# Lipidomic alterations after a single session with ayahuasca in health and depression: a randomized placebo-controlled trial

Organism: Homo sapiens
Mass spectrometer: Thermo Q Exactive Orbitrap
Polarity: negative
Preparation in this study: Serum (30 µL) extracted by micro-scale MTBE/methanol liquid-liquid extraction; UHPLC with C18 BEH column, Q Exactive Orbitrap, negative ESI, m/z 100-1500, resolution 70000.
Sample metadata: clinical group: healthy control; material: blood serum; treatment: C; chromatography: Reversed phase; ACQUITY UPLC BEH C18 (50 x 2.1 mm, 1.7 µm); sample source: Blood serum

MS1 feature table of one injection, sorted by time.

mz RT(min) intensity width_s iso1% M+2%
140.9862 5.76 8.9e4 24 - -
255.1239 5.76 8.2e4 4 - -
465.3420 5.77 1.4e5 6 - -
866.5907 5.77 8.3e4 18 - -
121.9441 5.78 3.7e5 116 - -
146.9718 5.78 1.2e5 3 - -
327.1807 5.82 1.0e5 47 - -
407.2652 5.82 8.2e4 34 - -
447.2710 5.83 2.0e5 7 - -
334.8968 5.83 1.9e5 28 - -
364.8892 5.84 4.4e5 115 - -
441.2509 5.84 3.2e5 5 - -
421.2993 5.84 3.0e5 7 25 -
425.2759 5.84 1.8e5 6 - -
216.9190 5.84 1.4e5 44 - -
457.2297 5.84 1.4e5 7 - -
341.2227 5.84 1.4e5 7 - -
469.8855 5.84 1.3e5 65 - -
381.2404 5.84 8.5e4 6 - -
689.5577 5.86 3.2e5 7 56 -
256.9195 5.86 1.4e5 26 - -
216.9889 5.86 1.3e5 29 - -
343.2853 5.86 1.2e5 7 - -
330.9561 5.86 1.1e5 30 - -
351.2516 5.86 1.1e5 7 - -
599.2416 5.86 9.1e4 8 - -
523.2568 5.87 2.3e5 6 - -
368.2420 5.87 1.2e5 6 - -
532.9818 5.88 1.3e5 7 - -
333.1557 5.88 8.2e4 8 - -
327.2540 5.88 8.2e4 12 - -
295.9203 5.89 1.5e5 77 - -
217.0171 5.89 1.4e5 116 - -
270.2523 5.89 1.2e5 26 - -
274.9622 5.89 9.5e4 26 - -
412.9503 5.89 8.9e4 51 - -
233.9786 5.89 8.7e4 20 - -
217.0857 5.93 1.0e5 14 - -
237.9505 5.93 8.3e4 38 - -
344.9991 5.95 8.1e4 5 - -
197.9632 5.97 1.3e5 29 - -
393.9049 5.97 1.3e5 34 - -
416.3097 5.97 1.2e5 10 - -
365.8887 5.97 1.0e5 109 - -
141.0243 5.98 1.2e5 97 - -
442.9798 5.99 1.2e5 18 - -
415.3066 6.00 4.7e5 8 - -
465.3421 6.00 1.4e5 6 - -
216.9878 6.00 9.4e4 7 - -
369.3008 6.00 8.0e4 15 - -
217.0140 6.02 3.3e5 139 - -
146.9723 6.02 1.1e5 4 - -
203.9827 6.03 1.2e5 128 - -
224.0232 6.04 8.8e4 15 - -
215.1652 6.05 9.1e4 49 - -
203.9908 6.06 1.6e5 79 - -
285.0263 6.06 1.4e5 66 - -
303.2329 6.06 1.4e5 12 - -
433.9553 6.06 9.5e4 95 - -
818.5836 6.06 9.0e4 62 - -
431.2289 6.06 8.0e4 10 - -
125.0431 6.08 8.5e4 17 - -
113.0609 6.08 8.2e4 60 - -
217.0890 6.10 1.4e5 55 - -
171.0200 6.11 1.2e5 151 - -
270.8986 6.11 1.1e5 45 - -
301.0776 6.11 8.5e4 8 - -
229.1443 6.11 8.4e4 12 - -
146.9596 6.13 1.0e5 13 - -
155.1077 6.13 8.2e4 46 - -
136.8630 6.14 9.7e4 24 - -
141.0627 6.15 9.9e4 15 - -
140.9734 6.16 1.0e5 12 - -
140.9863 6.17 8.5e4 18 - -
361.0118 6.17 8.2e4 10 - -
141.0116 6.19 2.5e5 15 - -
604.3619 6.21 2.5e5 11 42 -
188.8976 6.21 1.6e5 112 - -
301.0777 6.21 9.2e4 8 - -
490.8731 6.22 8.8e4 25 - -
243.1602 6.22 8.7e4 71 - -
415.2335 6.22 8.4e4 5 - -
299.1499 6.22 8.1e4 34 - -
209.9690 6.24 3.9e5 111 - -
435.3481 6.25 9.0e4 9 - -
352.9487 6.25 8.2e4 28 - -
173.1182 6.26 1.2e5 82 - -
221.9994 6.26 9.3e4 113 - -
369.3010 6.26 8.4e4 34 - -
465.2726 6.29 1.3e5 15 - -
541.3233 6.29 8.7e4 29 - -
141.0116 6.30 2.2e5 16 - -
171.0664 6.31 8.0e4 60 - -
147.9630 6.32 1.6e5 93 - -
146.9722 6.32 1.2e5 15 - -
276.9430 6.32 9.1e4 27 - -
348.8757 6.33 1.5e5 92 - -
838.5599 6.33 1.2e5 46 - -
241.1808 6.33 9.7e4 74 - -
345.1555 6.33 8.5e4 33 - -
139.0231 6.33 8.3e4 46 - -
415.2340 6.35 1.1e5 14 - -
336.8938 6.35 1.0e5 93 - -
194.9281 6.35 9.9e4 101 - -
178.9632 6.35 9.2e4 94 - -
364.9283 6.35 8.4e4 62 - -
372.8656 6.36 8.2e4 55 - -
157.0505 6.37 1.1e5 19 - -
259.1553 6.37 8.9e4 52 - -
636.3493 6.38 1.8e5 8 45 -
490.8732 6.38 8.6e4 7 - -
141.0117 6.42 2.3e5 13 - -
225.1133 6.42 9.6e4 39 - -
216.9889 6.43 1.3e5 80 - -
237.9505 6.47 9.5e4 70 - -
375.2935 6.47 8.5e4 86 - -
140.9735 6.49 1.1e5 12 - -
146.9599 6.49 9.7e4 7 - -
117.0558 6.49 8.2e4 23 - -
141.0114 6.51 2.7e5 20 - -
223.7984 6.51 9.4e4 20 - -
424.8563 6.52 8.6e4 70 - -
449.2038 6.53 1.6e5 9 - -
465.3422 6.53 1.4e5 25 - -
216.9856 6.54 8.7e4 35 - -
407.2652 6.56 8.3e4 32 - -
301.1656 6.56 8.1e4 15 - -
581.3657 6.58 1.1e5 11 - -
361.0121 6.58 1.0e5 19 - -
457.9987 6.58 8.8e4 6 - -
540.3219 6.59 2.0e5 68 - -
394.9813 6.59 1.1e5 41 - -
580.3622 6.62 3.5e5 10 - -
483.2631 6.62 9.5e4 29 - -
169.0170 6.62 8.3e4 45 - -
125.0432 6.63 9.0e4 10 - -
327.2540 6.63 8.0e4 54 - -
146.9719 6.64 1.2e5 18 - -
311.2956 6.68 2.8e5 8 - -
344.9990 6.68 9.4e4 34 - -
289.9087 6.69 1.2e5 49 - -
597.2177 6.70 1.0e5 40 - -
217.0876 6.71 1.3e5 45 - -
163.0400 6.73 1.1e5 79 - -
216.9155 6.74 9.0e4 7 - -
146.9600 6.75 9.8e4 7 - -
149.0607 6.81 8.4e4 70 - -
141.0114 6.83 2.4e5 14 - -
465.2728 6.83 1.3e5 5 - -
360.9768 6.85 2.1e5 85 - -
216.9191 6.85 1.2e5 35 - -
140.9723 6.85 1.2e5 21 - -
234.9287 6.85 8.1e4 19 - -
361.0120 6.85 8.0e4 11 - -
190.8946 6.86 1.2e5 93 - -
355.9779 6.89 3.4e5 112 - -
141.0114 6.90 2.3e5 15 - -
794.5087 6.90 9.9e4 9 - -
142.0121 6.91 1.0e5 65 - -
464.3150 6.92 1.4e5 8 - -
275.0264 6.94 8.3e4 32 - -
225.1133 6.95 8.5e4 47 - -
148.9701 6.96 2.4e5 113 - -
216.9158 6.96 1.1e5 9 - -
301.0107 6.96 8.6e4 26 - -
373.8976 6.97 1.7e5 97 - -
624.2362 6.97 1.2e5 53 - -
146.9720 6.97 1.0e5 6 - -
270.8986 6.99 1.2e5 40 - -
470.2607 6.99 1.1e5 47 - -
146.9597 6.99 9.4e4 8 - -
346.8787 7.00 3.0e5 115 - -
713.3390 7.00 1.4e5 10 - -
557.4573 7.00 1.3e5 5 - -
1049.6781 7.00 1.1e5 8 - -
257.1031 7.00 8.0e4 56 - -
541.3350 7.01 2.1e5 11 - -
158.9889 7.01 1.1e5 89 - -
236.9532 7.01 1.1e5 32 - -
622.3334 7.01 8.9e4 12 - -
480.3104 7.02 4.4e5 10 31 -
141.0114 7.02 2.4e5 13 - -
548.2577 7.02 1.6e5 33 - -
718.3523 7.02 1.6e5 10 - -
223.7983 7.02 9.2e4 36 - -
591.2799 7.02 8.6e4 13 - -
465.2728 7.04 1.4e5 22 - -
652.3234 7.04 1.0e5 13 - -
173.0454 7.04 9.5e4 22 - -
712.3362 7.05 3.6e5 10 - -
328.9590 7.05 2.7e5 88 - -
297.2799 7.05 2.4e5 10 - -
163.0401 7.05 9.9e4 33 - -
530.3015 7.06 3.7e5 12 28 31
385.9705 7.06 1.1e5 28 - -
696.3579 7.06 8.5e4 7 - -
218.9632 7.06 8.3e4 44 - -
278.0007 7.07 2.7e5 115 - -
392.9062 7.07 2.2e5 114 - -
307.9931 7.07 2.2e5 151 - -
794.3386 7.07 9.9e4 11 - -
557.3206 7.07 8.7e4 9 - -
316.9249 7.07 8.6e4 12 - -
638.3550 7.07 8.3e4 13 - -
569.2224 7.07 8.1e4 22 - -
403.3066 7.08 3.2e5 7 - -
567.2247 7.08 1.5e5 54 - -
268.9015 7.10 2.5e5 118 - -
442.8666 7.10 1.1e5 94 - -
217.0875 7.11 1.2e5 35 - -
492.2465 7.11 8.3e4 16 - -
130.9922 7.13 1.5e5 37 - -
343.1761 7.13 9.4e4 18 - -
404.3102 7.13 8.7e4 7 - -
287.9115 7.15 2.5e5 117 - -
711.2895 7.16 1.4e5 6 - -
371.8684 7.16 1.3e5 10 - -
141.0613 7.16 1.3e5 16 - -
161.0455 7.16 1.0e5 113 - -
159.1026 7.16 9.7e4 108 - -
139.0231 7.16 8.1e4 21 - -
141.0115 7.17 2.3e5 15 - -
131.0713 7.17 1.1e5 148 - -
381.3374 7.17 8.2e4 16 - -
140.9721 7.18 1.3e5 38 - -
176.9811 7.20 8.5e4 12 - -
146.9731 7.23 9.5e4 6 - -
117.0558 7.23 8.3e4 38 - -
141.0117 7.24 2.3e5 15 - -
364.9283 7.26 8.7e4 24 - -
315.9274 7.27 2.8e5 158 - -
662.3648 7.27 2.1e5 10 - -
248.0800 7.27 1.3e5 4 - -
259.1552 7.27 1.0e5 24 - -
183.0330 7.27 8.3e4 16 - -
127.0765 7.27 8.1e4 28 - -
566.3464 7.28 1.3e5 9 - -
178.0955 7.28 9.4e4 92 - -
356.9767 7.29 8.8e4 8 - -
418.9131 7.29 8.8e4 19 - -
366.8859 7.32 2.0e5 113 - -
146.9717 7.33 1.1e5 13 - -
351.2206 7.34 8.5e4 12 - -
431.2288 7.39 8.9e4 12 - -
257.2395 7.39 8.1e4 17 - -
129.0194 7.39 8.0e4 47 - -
465.2729 7.41 1.6e5 7 - -
259.1188 7.41 9.5e4 48 - -
369.3012 7.41 8.5e4 14 - -
845.6091 7.42 1.4e5 10 - -
186.1136 7.43 9.6e4 21 - -
541.3231 7.44 2.3e5 12 - -
265.1481 7.44 1.8e5 7 - -
453.2884 7.44 1.7e5 8 - -
415.2347 7.44 1.5e5 4 - -
139.0071 7.44 1.3e5 12 - -
327.2542 7.44 1.1e5 8 - -
547.3112 7.44 1.1e5 18 - -
229.1444 7.44 9.2e4 36 - -
311.2957 7.44 9.0e4 10 - -
341.1965 7.44 8.8e4 11 - -
233.9785 7.44 8.6e4 35 - -
417.0953 7.45 4.4e5 7 25 -
417.5569 7.45 2.9e5 4 - -
215.0926 7.45 2.2e5 11 - -
273.1346 7.45 1.7e5 9 - -
641.5728 7.45 1.7e5 7 56 -
216.9172 7.45 1.2e5 30 - -
497.3162 7.45 1.2e5 7 - -
173.0455 7.45 1.1e5 13 - -
412.9808 7.45 1.1e5 6 - -
276.9313 7.45 1.1e5 7 - -
104.5831 7.45 1.0e5 6 - -
294.1793 7.45 1.0e5 7 - -
202.9970 7.45 1.0e5 6 - -
423.3842 7.45 9.1e4 15 - -
104.2074 7.45 8.0e4 6 - -
591.2800 7.47 4.3e5 9 47 54
104.3319 7.47 2.9e5 7 - -
513.3027 7.47 2.2e5 11 51 36
340.2028 7.47 2.0e5 5 - -
245.9970 7.47 1.8e5 8 - -
287.0445 7.47 1.5e5 9 - -
483.2628 7.47 1.4e5 12 - -
175.0975 7.47 1.0e5 7 - -
271.2279 7.47 9.9e4 10 - -
245.1030 7.47 9.9e4 37 - -
113.0245 7.47 9.7e4 27 - -
126.9872 7.47 9.6e4 8 - -
227.0925 7.47 9.3e4 9 - -
425.0538 7.47 9.0e4 7 - -
123.0565 7.47 8.8e4 10 - -
234.9758 7.47 8.7e4 73 - -
377.0578 7.48 3.8e5 8 30 -
400.3065 7.48 3.6e5 7 33 -
445.2570 7.48 2.7e5 4 - -
510.3286 7.48 1.8e5 10 - -
689.5574 7.48 1.5e5 6 - -
430.9918 7.48 1.1e5 7 - -
301.1658 7.48 1.1e5 18 - -
145.0870 7.48 9.6e4 47 - -
125.9948 7.48 9.0e4 4 - -
157.9941 7.48 8.3e4 10 - -
183.0047 7.48 8.1e4 32 - -
185.0278 7.48 8.0e4 14 - -
417.5428 7.49 3.0e5 7 - -
531.2842 7.49 1.8e5 10 - -
252.9787 7.49 1.7e5 120 - -
241.1446 7.49 1.1e5 36 - -
285.2072 7.49 9.8e4 13 - -
369.3011 7.49 9.5e4 6 - -
371.2071 7.49 9.2e4 7 - -
224.0235 7.49 8.5e4 16 - -
141.0111 7.50 2.9e5 9 - -
141.0614 7.50 1.5e5 30 - -
257.1031 7.50 1.4e5 10 - -
613.5416 7.50 1.2e5 7 - -
412.9505 7.50 1.0e5 23 - -
154.0146 7.50 8.2e4 10 - -
127.0400 7.52 1.6e5 3 - -
255.1239 7.52 1.2e5 7 - -
522.2386 7.52 1.1e5 8 - -
452.0727 7.52 8.6e4 3 - -
225.1133 7.52 8.3e4 18 - -
394.9813 7.53 1.0e5 8 - -
275.0265 7.53 1.0e5 7 - -
282.9714 7.54 1.7e5 14 - -
241.1810 7.54 1.0e5 21 - -
442.9798 7.54 8.7e4 16 - -
173.0819 7.55 1.2e5 47 - -
316.9248 7.55 8.4e4 29 - -
125.9000 7.57 1.2e5 5 - -
147.9630 7.57 1.1e5 17 - -
253.1444 7.57 8.6e4 21 - -
490.8732 7.57 8.5e4 15 - -
194.9281 7.57 8.5e4 7 - -
538.9984 7.58 1.0e5 19 - -
141.0117 7.59 2.6e5 14 - -
215.1653 7.59 9.4e4 20 - -
125.0432 7.59 8.8e4 53 - -
371.8684 7.60 1.1e5 36 - -
333.1558 7.60 8.3e4 6 - -
130.9922 7.61 1.2e5 38 - -
256.9195 7.61 1.1e5 30 - -
236.9531 7.61 9.4e4 17 - -
355.9778 7.63 3.1e5 29 - -
197.9633 7.63 9.6e4 31 - -
139.0230 7.63 8.3e4 11 - -
295.9203 7.64 1.2e5 30 - -
141.0114 7.65 2.5e5 28 - -
121.9441 7.66 3.1e5 47 - -
334.8968 7.66 1.5e5 27 - -
188.8975 7.67 1.1e5 24 - -
385.9706 7.69 9.7e4 24 - -
140.9128 7.69 8.2e4 24 - -
373.8976 7.70 1.6e5 24 - -
256.9460 7.70 1.0e5 26 - -
391.9083 7.71 3.7e5 30 - -
209.9690 7.73 3.3e5 33 - -
163.0401 7.73 9.5e4 38 - -
183.0330 7.74 8.3e4 10 - -
348.8758 7.75 1.3e5 27 - -
276.9431 7.75 1.1e5 26 - -
217.0876 7.75 9.3e4 6 - -
375.8943 7.76 1.2e5 59 - -
469.8851 7.76 1.1e5 15 - -
140.9735 7.78 8.9e4 6 - -
190.8946 7.78 8.1e4 14 - -
393.9047 7.79 1.1e5 24 - -
131.0615 7.79 9.5e4 13 - -
625.2366 7.79 8.1e4 21 - -
805.4395 7.80 1.1e5 7 - -
327.2539 7.81 8.2e4 7 - -
494.8276 7.82 9.8e4 6 - -
140.9723 7.84 1.1e5 14 - -
465.0425 7.84 9.4e4 7 - -
580.3624 7.85 3.5e5 16 - -
122.0329 7.85 8.9e4 60 - -
330.9562 7.86 1.1e5 32 - -
149.0094 7.86 9.7e4 7 - -
512.8383 7.86 9.2e4 28 - -
435.8609 7.86 8.5e4 11 - -
129.0193 7.87 9.8e4 24 - -
469.8847 7.87 8.8e4 5 - -
376.8916 7.87 8.1e4 19 - -
328.9589 7.89 2.4e5 34 - -
352.9489 7.89 8.6e4 31 - -
165.0408 7.89 8.1e4 10 - -
301.1658 7.90 8.6e4 15 - -
345.1554 7.90 8.2e4 22 - -
568.2264 7.91 1.0e5 21 - -
606.3785 7.91 8.7e4 7 - -
393.2783 7.92 2.6e5 7 - -
465.2800 7.92 2.4e5 10 - -
581.3651 7.92 1.5e5 19 - -
343.1761 7.92 9.2e4 28 - -
259.1187 7.92 8.3e4 12 - -
331.1765 7.94 1.0e5 21 - -
236.9531 7.94 9.6e4 8 - -
375.1662 7.94 8.3e4 17 - -
